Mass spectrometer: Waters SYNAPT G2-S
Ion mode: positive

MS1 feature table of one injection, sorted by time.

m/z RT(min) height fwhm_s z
452.6070 0.92 3.5e2 49 -
843.6658 1.00 1.6e3 44 -
515.5387 1.00 1.4e3 34 1
708.1310 1.00 7.4e2 37 -
839.6166 1.00 6.9e2 52 -
702.4036 1.00 6.8e2 25 -
673.3375 1.00 5.0e2 41 -
359.2398 1.00 4.7e2 32 -
336.6890 1.00 4.6e2 41 -
227.2010 1.00 3.9e2 45 -
126.0222 1.00 3.5e2 52 -
782.1443 1.06 9.4e2 20 -
335.1271 1.06 7.0e2 15 -
541.2645 1.06 6.9e2 34 -
837.2386 1.06 6.8e2 54 -
260.7613 1.06 4.9e2 24 -
783.1355 1.06 4.4e2 24 -
294.9299 1.06 4.2e2 52 -
605.4056 1.06 3.6e2 49 -
186.1850 1.12 4.6e2 45 -
133.0648 1.35 4.3e3 12 -
173.1325 1.35 2.8e3 17 -
215.1793 1.41 3.9e3 26 -
159.1169 1.41 2.8e3 17 -
441.1292 1.49 3.5e3 16 -
477.3086 1.91 5.7e3 26 -
561.3592 1.91 3.0e3 42 -
688.3423 1.99 3.8e3 17 -
450.2655 2.05 4.9e3 17 -
363.2155 2.05 4.7e3 12 -
335.2360 2.05 3.6e3 21 -
616.3458 2.05 3.1e3 12 -
547.1857 2.05 2.3e3 42 -
590.1931 2.11 4.2e3 21 -
441.2612 2.11 1.5e3 17 -
283.1746 2.20 4.2e3 47 -
701.4058 2.20 3.8e3 42 1
153.1025 2.20 1.4e3 42 -
344.2282 2.20 1.3e3 17 -
252.0986 2.20 9.2e2 22 -
